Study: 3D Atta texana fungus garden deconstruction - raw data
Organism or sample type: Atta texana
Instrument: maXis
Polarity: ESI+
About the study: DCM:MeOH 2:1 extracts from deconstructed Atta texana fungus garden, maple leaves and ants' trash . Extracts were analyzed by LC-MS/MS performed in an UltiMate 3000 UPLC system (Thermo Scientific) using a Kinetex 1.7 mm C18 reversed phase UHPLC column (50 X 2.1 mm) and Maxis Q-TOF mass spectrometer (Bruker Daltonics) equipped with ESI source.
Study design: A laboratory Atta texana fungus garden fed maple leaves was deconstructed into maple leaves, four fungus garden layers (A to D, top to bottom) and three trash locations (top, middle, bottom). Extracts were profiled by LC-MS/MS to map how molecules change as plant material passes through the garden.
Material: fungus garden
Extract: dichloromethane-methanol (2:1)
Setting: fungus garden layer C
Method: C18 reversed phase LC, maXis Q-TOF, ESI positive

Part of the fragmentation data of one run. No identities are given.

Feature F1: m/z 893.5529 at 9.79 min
Ion m/z | Abund
:-: | :-:
538.235 | 1
539.240 | 100
540.244 | 35
541.247 | 7
555.241 | 1
570.260 | 1
583.229 | 2
584.233 | 1
614.250 | 2
615.258 | 15
616.263 | 6
617.260 | 1
893.554 | 12

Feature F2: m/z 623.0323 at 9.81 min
Ion m/z | Abund
:-: | :-:
269.934 | 11
289.944 | 13
290.937 | 11
329.960 | 13
331.950 | 29
351.964 | 14
352.958 | 12
353.964 | 8
393.968 | 22
405.371 | 13
413.980 | 13
415.974 | 16
455.989 | 14
475.991 | 29
477.005 | 15
477.993 | 48
478.985 | 10
496.001 | 18
540.008 | 98
558.017 | 48
559.021 | 10
623.031 | 100

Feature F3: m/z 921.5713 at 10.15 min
Ion m/z | Abund
:-: | :-:
561.216 | 19
591.247 | 20
592.261 | 17
593.281 | 85
594.280 | 17
607.254 | 29
621.234 | 77
622.240 | 33
623.237 | 19
635.283 | 22
639.245 | 25
679.308 | 33
691.308 | 70
692.305 | 29
871.546 | 17
903.562 | 100
904.575 | 67
905.566 | 31
918.526 | 17
918.561 | 19
919.551 | 36
921.562 | 62

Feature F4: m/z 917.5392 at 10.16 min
Ion m/z | Abund
:-: | :-:
561.215 | 21
562.219 | 9
589.203 | 13
592.264 | 11
593.272 | 44
594.275 | 11
607.251 | 9
608.267 | 10
621.234 | 100
622.248 | 29
623.241 | 17
635.286 | 11
639.243 | 36
640.238 | 12
679.316 | 19
691.316 | 43
692.317 | 10
693.319 | 8
901.548 | 14
903.555 | 21
904.572 | 9
917.539 | 22

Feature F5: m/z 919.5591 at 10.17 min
Ion m/z | Abund
:-: | :-:
561.210 | 16
562.219 | 11
579.213 | 9
591.263 | 14
593.274 | 44
594.280 | 12
607.255 | 9
608.265 | 13
621.236 | 100
622.241 | 46
635.281 | 10
639.249 | 42
640.245 | 19
673.301 | 17
679.322 | 15
691.313 | 55
692.326 | 18
693.325 | 11
901.549 | 18
903.564 | 42
904.571 | 25
919.557 | 27

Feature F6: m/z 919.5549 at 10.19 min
Ion m/z | Abund
:-: | :-:
520.252 | 15
561.197 | 13
579.223 | 17
591.257 | 25
593.274 | 57
608.255 | 24
621.238 | 44
622.237 | 25
639.252 | 25
640.254 | 13
673.306 | 32
674.301 | 21
679.306 | 18
691.315 | 100
692.315 | 48
693.327 | 14
901.544 | 28
902.549 | 26
903.558 | 36
904.561 | 14
917.545 | 17
919.550 | 67

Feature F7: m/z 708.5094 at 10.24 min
Ion m/z | Abund
:-: | :-:
149.134 | 3
219.176 | 3
383.142 | 5
384.150 | 2
423.360 | 8
424.357 | 3
424.385 | 2
439.206 | 22
440.211 | 7
495.267 | 100
496.268 | 38
497.274 | 6
551.328 | 71
552.327 | 34
553.332 | 9
607.388 | 71
608.392 | 42
609.403 | 7
663.454 | 39
664.453 | 15
665.455 | 6
705.559 | 4

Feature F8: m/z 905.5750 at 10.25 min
Ion m/z | Abund
:-: | :-:
517.262 | 8
520.249 | 9
533.256 | 12
534.251 | 11
539.237 | 25
540.249 | 8
591.255 | 15
592.280 | 11
593.266 | 16
594.273 | 8
607.242 | 7
609.265 | 22
610.265 | 8
625.255 | 9
626.244 | 15
626.292 | 8
627.240 | 37
628.249 | 16
845.559 | 9
902.533 | 8
903.555 | 34
905.579 | 100

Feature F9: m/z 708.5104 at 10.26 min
Ion m/z | Abund
:-: | :-:
383.141 | 3
439.202 | 20
440.204 | 5
495.265 | 100
496.268 | 29
497.271 | 5
551.327 | 93
552.330 | 33
553.333 | 7
607.390 | 75
608.393 | 30
609.397 | 6
663.453 | 44
664.455 | 20
665.459 | 4

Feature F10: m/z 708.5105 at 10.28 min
Ion m/z | Abund
:-: | :-:
363.173 | 1
383.140 | 3
439.203 | 20
440.206 | 4
495.265 | 100
496.269 | 29
497.270 | 5
551.328 | 98
552.331 | 38
553.335 | 7
554.339 | 1
607.390 | 81
608.393 | 32
609.397 | 8
663.453 | 45
664.456 | 20
665.459 | 4

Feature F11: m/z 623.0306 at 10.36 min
Ion m/z | Abund
:-: | :-:
125.091 | 8
131.109 | 6
189.162 | 6
204.972 | 8
223.129 | 6
236.983 | 6
290.931 | 7
309.946 | 6
351.960 | 7
353.970 | 8
393.977 | 11
394.979 | 7
395.957 | 8
415.969 | 10
455.980 | 30
475.992 | 21
477.987 | 40
540.005 | 100
541.005 | 13
558.018 | 21
621.418 | 10
623.031 | 68

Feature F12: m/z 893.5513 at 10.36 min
Ion m/z | Abund
:-: | :-:
190.095 | 5
535.254 | 4
539.240 | 100
540.249 | 42
541.207 | 6
541.247 | 7
551.258 | 7
555.227 | 5
571.284 | 4
583.231 | 8
609.260 | 8
610.277 | 6
611.287 | 8
615.254 | 31
616.265 | 12
617.261 | 9
851.647 | 4
889.552 | 11
890.550 | 17
891.554 | 4
891.638 | 4
893.549 | 25

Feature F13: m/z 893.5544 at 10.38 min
Ion m/z | Abund
:-: | :-:
191.185 | 2
505.241 | 2
538.238 | 5
539.241 | 100
540.248 | 28
541.242 | 4
570.261 | 3
583.229 | 8
594.273 | 3
609.275 | 2
610.274 | 11
611.274 | 5
612.277 | 4
614.253 | 2
615.259 | 34
616.263 | 18
617.268 | 4
871.535 | 4
889.559 | 8
890.565 | 7
891.547 | 7
893.552 | 23

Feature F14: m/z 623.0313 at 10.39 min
Ion m/z | Abund
:-: | :-:
245.934 | 7
248.983 | 8
290.006 | 7
331.951 | 9
333.957 | 15
334.931 | 10
349.968 | 8
351.955 | 11
354.942 | 8
393.968 | 21
413.977 | 11
434.333 | 7
455.986 | 20
457.983 | 9
475.990 | 26
477.989 | 38
540.005 | 92
541.004 | 9
555.480 | 11
558.020 | 28
577.511 | 9
623.029 | 100

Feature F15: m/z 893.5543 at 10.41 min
Ion m/z | Abund
:-: | :-:
503.233 | 2
534.250 | 1
538.232 | 2
539.242 | 100
540.245 | 42
541.246 | 6
542.222 | 2
571.265 | 1
583.229 | 7
584.230 | 2
586.237 | 1
592.255 | 1
610.284 | 1
611.256 | 3
614.251 | 3
615.256 | 34
616.265 | 10
617.262 | 2
871.531 | 2
889.571 | 2
890.553 | 3
893.558 | 32

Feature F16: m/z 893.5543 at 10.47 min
Ion m/z | Abund
:-: | :-:
538.239 | 3
539.241 | 100
540.246 | 40
541.252 | 5
551.229 | 5
552.231 | 6
553.234 | 2
555.240 | 3
571.259 | 1
583.232 | 5
584.232 | 2
610.247 | 3
611.249 | 6
612.246 | 4
614.254 | 3
615.259 | 29
616.261 | 9
617.263 | 4
889.549 | 3
890.552 | 5
891.553 | 2
893.553 | 22

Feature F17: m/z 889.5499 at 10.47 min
Ion m/z | Abund
:-: | :-:
533.256 | 8
539.242 | 100
540.243 | 15
551.227 | 26
552.229 | 13
553.233 | 3
555.241 | 3
591.256 | 4
592.265 | 7
593.275 | 48
594.284 | 22
595.283 | 6
609.276 | 6
610.268 | 6
611.250 | 47
612.252 | 16
615.258 | 20
616.259 | 6
869.548 | 3
885.554 | 3
887.561 | 7
889.549 | 25

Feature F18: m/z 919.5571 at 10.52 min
Ion m/z | Abund
:-: | :-:
477.265 | 17
503.253 | 16
506.276 | 22
507.273 | 16
535.268 | 22
536.236 | 27
549.252 | 20
563.265 | 33
565.254 | 18
578.291 | 60
579.278 | 35
591.261 | 15
604.266 | 18
622.279 | 59
639.280 | 32
640.293 | 25
641.290 | 28
651.277 | 20
901.551 | 32
902.546 | 37
917.558 | 19
919.563 | 100

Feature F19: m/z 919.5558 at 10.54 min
Ion m/z | Abund
:-: | :-:
448.231 | 17
477.265 | 18
506.267 | 24
507.265 | 20
534.256 | 16
535.232 | 20
535.277 | 18
563.269 | 23
578.284 | 40
579.266 | 40
580.266 | 19
591.260 | 17
604.274 | 31
622.279 | 38
623.281 | 21
639.270 | 41
640.282 | 43
641.291 | 35
901.542 | 24
902.556 | 20
917.589 | 31
919.554 | 100

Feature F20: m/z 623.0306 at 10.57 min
Ion m/z | Abund
:-: | :-:
101.062 | 8
106.044 | 7
125.991 | 15
286.939 | 10
289.943 | 10
329.956 | 14
331.954 | 13
332.940 | 9
351.954 | 7
393.972 | 25
413.973 | 12
415.975 | 25
455.991 | 15
457.980 | 25
475.997 | 35
477.985 | 31
540.007 | 100
541.004 | 24
558.016 | 34
602.022 | 8
621.433 | 14
623.035 | 68

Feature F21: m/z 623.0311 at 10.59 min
Ion m/z | Abund
:-: | :-:
125.991 | 11
204.976 | 9
226.978 | 8
228.920 | 8
285.950 | 10
291.935 | 11
333.953 | 13
349.960 | 12
352.944 | 13
373.940 | 10
395.978 | 10
413.977 | 31
415.975 | 15
455.995 | 18
457.984 | 10
475.998 | 25
477.991 | 46
540.006 | 90
541.004 | 15
558.019 | 40
621.424 | 14
623.036 | 100

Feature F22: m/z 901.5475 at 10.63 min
Ion m/z | Abund
:-: | :-:
328.240 | 7
549.250 | 10
561.272 | 9
575.276 | 7
577.245 | 11
590.245 | 8
591.253 | 18
593.259 | 14
605.239 | 8
607.225 | 8
609.272 | 11
623.249 | 11
623.278 | 9
625.269 | 17
635.292 | 12
839.518 | 8
841.531 | 9
851.492 | 9
883.530 | 63
884.542 | 36
885.522 | 8
901.553 | 100

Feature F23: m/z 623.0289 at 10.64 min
Ion m/z | Abund
:-: | :-:
106.076 | 6
227.963 | 5
269.935 | 8
290.014 | 6
329.956 | 6
331.957 | 7
351.959 | 5
353.952 | 6
393.972 | 5
394.024 | 7
394.977 | 8
414.958 | 6
415.965 | 14
416.986 | 5
455.984 | 17
475.993 | 10
477.993 | 15
540.006 | 100
555.283 | 5
558.031 | 16
621.402 | 8
623.031 | 63

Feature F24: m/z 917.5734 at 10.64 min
Ion m/z | Abund
:-: | :-:
503.257 | 14
521.250 | 15
532.246 | 14
547.226 | 16
565.236 | 14
579.259 | 30
580.269 | 22
591.256 | 100
592.261 | 44
606.251 | 16
607.258 | 30
608.256 | 23
609.267 | 17
639.277 | 65
640.281 | 38
660.289 | 20
677.301 | 41
678.305 | 19
799.550 | 13
885.536 | 26
886.556 | 17
917.579 | 70

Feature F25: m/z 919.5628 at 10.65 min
Ion m/z | Abund
:-: | :-:
503.244 | 10
531.240 | 13
532.240 | 9
552.278 | 9
559.228 | 7
565.256 | 9
579.262 | 16
580.260 | 12
591.260 | 100
592.259 | 38
593.269 | 8
607.256 | 6
639.274 | 27
640.284 | 11
659.288 | 17
660.284 | 6
677.294 | 33
678.298 | 12
885.553 | 17
901.539 | 11
917.583 | 12
919.558 | 21

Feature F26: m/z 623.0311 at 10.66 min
Ion m/z | Abund
:-: | :-:
125.994 | 9
188.957 | 9
201.963 | 8
291.943 | 14
311.302 | 8
336.947 | 8
351.965 | 9
371.970 | 9
372.964 | 7
393.967 | 48
413.972 | 10
415.990 | 9
455.993 | 26
457.008 | 7
475.991 | 17
477.992 | 39
540.005 | 100
541.017 | 14
558.019 | 37
621.417 | 8
621.509 | 8
623.031 | 76

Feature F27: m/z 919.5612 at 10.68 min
Ion m/z | Abund
:-: | :-:
503.249 | 14
531.236 | 20
552.272 | 11
565.242 | 8
579.260 | 18
580.263 | 18
591.257 | 100
592.261 | 30
593.268 | 10
607.256 | 16
608.255 | 8
639.281 | 23
640.279 | 13
659.277 | 12
660.290 | 9
677.295 | 33
678.298 | 17
679.294 | 7
885.557 | 15
886.561 | 10
917.581 | 16
919.568 | 20

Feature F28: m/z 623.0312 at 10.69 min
Ion m/z | Abund
:-: | :-:
168.001 | 10
204.973 | 12
282.285 | 10
289.941 | 14
311.950 | 10
329.959 | 14
331.966 | 14
347.963 | 8
373.973 | 8
393.974 | 15
395.978 | 8
413.977 | 14
415.971 | 31
455.985 | 24
475.987 | 26
477.987 | 41
539.999 | 100
541.015 | 11
558.012 | 24
559.026 | 8
620.410 | 8
621.410 | 9

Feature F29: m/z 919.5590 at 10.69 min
Ion m/z | Abund
:-: | :-:
503.245 | 12
521.257 | 18
531.240 | 14
552.273 | 15
565.239 | 21
579.256 | 55
580.264 | 25
591.260 | 100
592.259 | 44
606.248 | 13
607.255 | 27
608.257 | 16
639.277 | 47
640.288 | 33
659.277 | 12
677.297 | 50
678.305 | 22
885.548 | 28
886.551 | 10
887.550 | 11
917.571 | 45
919.558 | 29

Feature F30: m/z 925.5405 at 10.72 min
Ion m/z | Abund
:-: | :-:
483.223 | 12
527.204 | 35
528.206 | 13
538.226 | 21
539.243 | 26
541.242 | 18
542.225 | 100
543.229 | 30
551.242 | 11
555.229 | 16
583.269 | 13
596.238 | 10
597.248 | 33
598.247 | 26
627.253 | 49
628.262 | 78
629.265 | 39
645.229 | 25
657.267 | 11
907.537 | 50
908.539 | 26
925.547 | 84

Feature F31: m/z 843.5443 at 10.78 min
Ion m/z | Abund
:-: | :-:
135.114 | 5
145.095 | 5
190.132 | 5
243.212 | 5
258.071 | 5
291.196 | 5
335.200 | 6
387.252 | 6
494.221 | 5
503.247 | 64
504.242 | 42
505.237 | 5
521.242 | 9
522.258 | 7
564.247 | 5
565.244 | 100
566.267 | 19
567.238 | 15

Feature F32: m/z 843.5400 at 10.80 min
Ion m/z | Abund
:-: | :-:
97.103 | 4
161.133 | 5
189.164 | 5
217.163 | 5
230.139 | 5
278.070 | 5
313.219 | 5
385.234 | 4
491.212 | 7
503.242 | 53
504.246 | 34
505.247 | 7
506.353 | 4
521.258 | 14
522.264 | 6
547.236 | 5
565.169 | 4
565.242 | 100
566.249 | 52
567.242 | 5
591.268 | 4
843.549 | 8

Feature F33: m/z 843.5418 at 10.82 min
Ion m/z | Abund
:-: | :-:
150.093 | 3
175.066 | 2
291.153 | 3
338.192 | 3
405.237 | 2
463.326 | 2
477.258 | 5
492.215 | 5
503.245 | 62
504.248 | 16
505.249 | 9
507.389 | 3
521.260 | 13
522.263 | 6
561.043 | 2
564.235 | 4
565.244 | 100
566.250 | 36
567.252 | 17
576.363 | 3
705.570 | 2
843.531 | 7

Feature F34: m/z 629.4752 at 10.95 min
Ion m/z | Abund
:-: | :-:
95.043 | 5
109.069 | 6
211.147 | 5
211.214 | 6
223.061 | 4
224.061 | 4
249.156 | 5
299.053 | 4
314.193 | 4
318.169 | 4
356.071 | 4
379.284 | 100
380.249 | 5
380.290 | 18
401.260 | 6
516.283 | 4
519.419 | 4
566.299 | 5
627.380 | 5
629.476 | 45

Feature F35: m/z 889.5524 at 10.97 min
Ion m/z | Abund
:-: | :-:
190.901 | 4
533.218 | 18
534.223 | 6
544.216 | 4
550.220 | 7
551.222 | 10
552.226 | 5
561.209 | 14
575.260 | 6
592.258 | 6
593.240 | 100
594.244 | 44
595.247 | 7
608.261 | 5
609.263 | 6
610.234 | 6
611.248 | 40
612.256 | 25
613.258 | 4
828.545 | 4
885.544 | 5
887.567 | 36

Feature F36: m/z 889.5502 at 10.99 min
Ion m/z | Abund
:-: | :-:
461.200 | 4
516.216 | 5
533.222 | 32
534.219 | 11
535.248 | 4
547.243 | 4
549.210 | 4
550.210 | 8
551.227 | 4
561.225 | 11
562.211 | 3
592.263 | 5
593.236 | 100
594.242 | 34
595.241 | 15
610.241 | 9
611.253 | 41
612.255 | 14
613.251 | 4
885.561 | 6
886.541 | 11
887.566 | 24

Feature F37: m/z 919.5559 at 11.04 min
Ion m/z | Abund
:-: | :-:
503.241 | 18
504.247 | 5
536.241 | 6
537.263 | 6
538.246 | 5
563.214 | 5
565.242 | 16
581.237 | 5
623.244 | 16
624.256 | 14
625.261 | 13
626.268 | 4
639.245 | 17
641.262 | 13
832.544 | 12
833.560 | 10
859.533 | 8
875.552 | 7
883.511 | 4
901.539 | 21
902.553 | 20
919.557 | 100

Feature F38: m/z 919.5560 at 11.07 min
Ion m/z | Abund
:-: | :-:
493.209 | 12
503.241 | 13
504.242 | 12
537.246 | 16
554.250 | 8
563.223 | 13
565.238 | 14
566.245 | 10
579.277 | 12
623.247 | 28
624.259 | 11
639.245 | 9
641.263 | 30
788.555 | 9
815.558 | 16
816.567 | 8
832.540 | 19
833.551 | 14
859.542 | 12
901.541 | 29
902.551 | 26
919.567 | 100

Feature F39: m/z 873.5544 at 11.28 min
Ion m/z | Abund
:-: | :-:
194.019 | 3
217.063 | 3
491.366 | 3
492.224 | 3
503.245 | 5
504.243 | 8
535.234 | 74
536.240 | 17
563.220 | 4
567.252 | 4
593.274 | 7
594.245 | 24
595.253 | 100
595.382 | 3
596.257 | 32
597.253 | 10
733.578 | 3
871.570 | 9
873.551 | 54

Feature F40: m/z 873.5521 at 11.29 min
Ion m/z | Abund
:-: | :-:
167.055 | 1
293.175 | 2
462.191 | 1
503.242 | 5
504.250 | 1
517.220 | 1
533.247 | 3
535.232 | 52
536.236 | 18
537.238 | 3
553.226 | 1
563.204 | 1
564.256 | 1
567.247 | 2
594.248 | 37
595.255 | 100
596.152 | 1
596.257 | 34
597.258 | 7
845.561 | 2
871.579 | 3
873.552 | 47

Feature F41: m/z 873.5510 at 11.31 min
Ion m/z | Abund
:-: | :-:
167.058 | 1
326.159 | 1
503.239 | 1
533.257 | 2
535.233 | 50
536.235 | 18
537.232 | 3
563.233 | 1
567.259 | 2
592.268 | 1
593.268 | 4
594.245 | 26
595.253 | 100
596.259 | 33
597.263 | 6
598.265 | 1
871.580 | 2
873.556 | 41

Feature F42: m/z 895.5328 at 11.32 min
Ion m/z | Abund
:-: | :-:
315.210 | 2
541.221 | 100
542.226 | 33
543.216 | 5
544.232 | 3
573.221 | 2
585.206 | 4
617.231 | 19
618.239 | 16
619.250 | 3
709.477 | 2
891.598 | 6
895.544 | 12

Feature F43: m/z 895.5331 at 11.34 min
Ion m/z | Abund
:-: | :-:
146.097 | 5
236.067 | 4
373.078 | 4
460.211 | 4
541.220 | 100
542.225 | 44
543.235 | 5
565.273 | 5
585.205 | 8
617.234 | 25
618.236 | 7
623.248 | 6
657.369 | 4
749.506 | 5
781.190 | 5
879.642 | 4
891.595 | 5
895.522 | 16

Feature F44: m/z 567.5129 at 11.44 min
Ion m/z | Abund
:-: | :-:
191.129 | 4
281.294 | 7
282.278 | 100
283.284 | 31
284.290 | 4
299.305 | 19
300.307 | 6
309.324 | 12
310.310 | 87
311.316 | 38
327.339 | 8
357.198 | 3
564.604 | 7
565.486 | 3
567.507 | 17

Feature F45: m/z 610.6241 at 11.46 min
Ion m/z | Abund
:-: | :-:
105.074 | 2
137.133 | 3
192.146 | 2
281.296 | 25
282.280 | 100
283.284 | 26
299.305 | 30
300.314 | 4
301.315 | 2
309.327 | 27
310.311 | 79
311.314 | 11
315.233 | 2
327.334 | 40
328.339 | 10
329.342 | 2
335.109 | 1
338.376 | 2
505.293 | 1
547.567 | 2
565.570 | 14
566.564 | 3

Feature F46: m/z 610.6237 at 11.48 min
Ion m/z | Abund
:-: | :-:
96.086 | 2
281.296 | 25
282.279 | 93
282.329 | 2
283.283 | 12
284.285 | 2
297.204 | 2
299.307 | 30
300.307 | 11
301.310 | 3
309.327 | 20
310.313 | 100
311.317 | 16
312.320 | 2
327.339 | 39
328.240 | 2
328.337 | 13
359.257 | 2
548.542 | 2
565.566 | 7
566.577 | 3
567.278 | 2

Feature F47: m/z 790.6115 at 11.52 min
Ion m/z | Abund
:-: | :-:
139.138 | 4
159.122 | 4
176.025 | 4
191.188 | 5
208.054 | 5
393.224 | 5
420.266 | 17
421.285 | 6
511.158 | 4
707.557 | 4
722.627 | 100
723.630 | 39
724.658 | 7

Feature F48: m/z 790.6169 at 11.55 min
Ion m/z | Abund
:-: | :-:
120.987 | 13
153.078 | 4
418.296 | 5
420.269 | 30
722.627 | 100
723.628 | 44
724.629 | 5
759.483 | 4

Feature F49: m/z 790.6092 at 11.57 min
Ion m/z | Abund
:-: | :-:
154.097 | 5
163.149 | 4
233.188 | 7
259.171 | 5
283.161 | 5
286.198 | 5
340.286 | 5
358.292 | 4
411.368 | 6
420.266 | 21
432.223 | 6
722.629 | 100
723.623 | 47
724.624 | 8

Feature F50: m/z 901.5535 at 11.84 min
Ion m/z | Abund
:-: | :-:
257.012 | 4
501.217 | 6
519.253 | 4
530.223 | 4
545.217 | 22
546.229 | 8
564.233 | 3
573.209 | 26
574.223 | 6
579.232 | 3
589.237 | 5
595.258 | 4
605.238 | 100
606.250 | 32
607.247 | 11
622.270 | 5
623.247 | 41
624.252 | 16
625.261 | 7
626.278 | 6
859.546 | 3
901.564 | 5

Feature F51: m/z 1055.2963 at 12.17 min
Ion m/z | Abund
:-: | :-:
167.055 | 26
221.084 | 13
225.043 | 34
239.095 | 100
240.096 | 21
281.052 | 14
295.104 | 17
299.063 | 90
300.062 | 26
301.059 | 12
355.069 | 100
356.071 | 38
357.069 | 18
359.029 | 42
360.031 | 10
373.081 | 11
415.035 | 24
429.088 | 42
430.089 | 16
431.087 | 13
503.106 | 16
504.106 | 11

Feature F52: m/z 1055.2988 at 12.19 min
Ion m/z | Abund
:-: | :-:
167.056 | 33
221.084 | 9
225.042 | 33
239.095 | 77
240.096 | 16
241.093 | 9
281.055 | 10
295.105 | 10
299.062 | 77
300.062 | 19
301.061 | 14
355.069 | 100
356.069 | 33
357.070 | 17
359.027 | 35
360.032 | 11
373.081 | 14
415.039 | 18
429.090 | 36
430.090 | 17
431.085 | 8
503.108 | 15

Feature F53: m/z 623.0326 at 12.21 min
Ion m/z | Abund
:-: | :-:
125.991 | 8
268.991 | 7
291.943 | 8
329.960 | 13
331.951 | 20
351.958 | 15
354.947 | 6
373.963 | 7
393.973 | 30
411.975 | 9
413.978 | 21
414.967 | 7
415.977 | 16
455.987 | 31
457.981 | 16
475.988 | 25
477.992 | 45
540.008 | 100
541.009 | 9
558.017 | 23
559.020 | 7
623.032 | 89

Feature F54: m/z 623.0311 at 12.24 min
Ion m/z | Abund
:-: | :-:
158.964 | 6
216.923 | 9
226.946 | 11
274.934 | 9
291.937 | 6
331.956 | 8
333.948 | 11
351.953 | 7
391.976 | 5
393.972 | 17
413.978 | 10
415.974 | 12
455.987 | 20
475.991 | 25
477.992 | 22
478.980 | 6
494.001 | 6
540.008 | 100
541.007 | 10
558.016 | 34
559.021 | 5
623.031 | 86

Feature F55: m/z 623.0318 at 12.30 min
Ion m/z | Abund
:-: | :-:
125.994 | 5
274.931 | 5
287.949 | 4
289.941 | 8
290.935 | 5
291.939 | 4
311.946 | 4
331.952 | 11
351.961 | 11
373.963 | 5
393.969 | 22
413.977 | 10
415.975 | 19
455.986 | 18
457.988 | 6
475.992 | 27
477.990 | 34
478.985 | 5
540.004 | 100
541.009 | 12
558.016 | 25
623.031 | 92

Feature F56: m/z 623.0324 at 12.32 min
Ion m/z | Abund
:-: | :-:
125.989 | 5
245.934 | 5
269.939 | 6
289.942 | 8
331.954 | 14
333.948 | 6
351.959 | 10
353.957 | 9
373.966 | 6
393.971 | 21
395.970 | 5
413.979 | 15
415.971 | 18
455.985 | 19
475.995 | 23
477.987 | 40
478.992 | 7
540.005 | 97
541.005 | 12
558.015 | 35
602.026 | 5
623.032 | 100

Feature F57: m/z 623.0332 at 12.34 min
Ion m/z | Abund
:-: | :-:
248.979 | 5
269.938 | 5
289.942 | 8
290.932 | 5
291.941 | 6
329.956 | 5
331.954 | 11
351.963 | 9
353.959 | 6
393.969 | 18
411.982 | 6
413.977 | 16
415.974 | 17
455.987 | 22
457.987 | 7
475.993 | 21
477.989 | 37
540.006 | 95
541.007 | 12
558.015 | 30
559.024 | 5
623.032 | 100

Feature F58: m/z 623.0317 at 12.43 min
Ion m/z | Abund
:-: | :-:
269.938 | 4
289.944 | 8
290.928 | 4
291.938 | 4
329.957 | 4
331.954 | 11
333.950 | 5
351.959 | 8
373.966 | 4
393.970 | 23
413.978 | 13
415.972 | 15
455.986 | 19
457.980 | 7
475.992 | 18
477.988 | 39
478.985 | 6
540.005 | 100
541.008 | 15
558.016 | 30
559.017 | 4
623.031 | 100

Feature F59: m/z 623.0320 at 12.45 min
Ion m/z | Abund
:-: | :-:
269.936 | 4
287.948 | 5
289.942 | 7
329.956 | 5
331.954 | 12
333.949 | 5
351.960 | 9
353.953 | 7
373.960 | 4
393.970 | 22
395.969 | 5
413.975 | 17
415.973 | 13
455.986 | 18
457.982 | 7
475.993 | 21
477.989 | 40
478.986 | 5
540.005 | 100
541.009 | 13
558.016 | 36
623.031 | 95

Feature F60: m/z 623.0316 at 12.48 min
Ion m/z | Abund
:-: | :-:
125.992 | 4
269.936 | 4
289.943 | 6
291.939 | 5
309.951 | 4
311.949 | 4
329.958 | 4
331.954 | 11
351.960 | 8
353.955 | 5
373.966 | 5
393.971 | 21
413.978 | 14
415.973 | 16
455.988 | 20
457.986 | 6
475.995 | 23
477.991 | 37
540.006 | 100
541.008 | 10
558.018 | 31
623.031 | 100

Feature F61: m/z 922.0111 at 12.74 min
Ion m/z | Abund
:-: | :-:
117.065 | 4
258.894 | 4
282.883 | 4
293.071 | 4
293.938 | 4
296.921 | 4
319.911 | 4
364.834 | 4
373.971 | 4
484.354 | 5
622.032 | 19
623.027 | 5
665.622 | 4
692.585 | 4
705.970 | 4
710.515 | 6
730.189 | 6
747.569 | 5
756.514 | 5
776.927 | 5
789.987 | 4
922.008 | 100

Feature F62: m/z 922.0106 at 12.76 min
Ion m/z | Abund
:-: | :-:
225.045 | 5
259.096 | 4
270.017 | 6
297.141 | 6
390.098 | 5
426.034 | 6
463.839 | 5
541.863 | 5
569.311 | 5
602.039 | 5
622.038 | 13
624.058 | 6
713.913 | 5
763.549 | 7
776.878 | 6
782.064 | 5
787.747 | 5
789.143 | 4
840.100 | 5
882.149 | 7
918.476 | 5
922.010 | 100

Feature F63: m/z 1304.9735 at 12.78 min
Ion m/z | Abund
:-: | :-:
246.864 | 6
258.073 | 5
266.160 | 6
350.979 | 5
379.911 | 7
499.689 | 5
622.040 | 31
623.013 | 6
683.950 | 11
685.950 | 8
701.963 | 100
702.971 | 18
703.964 | 36
704.954 | 7
711.950 | 12
778.761 | 5
997.261 | 6
1038.218 | 6
1077.460 | 8
1089.219 | 6
1184.783 | 6
1304.954 | 19
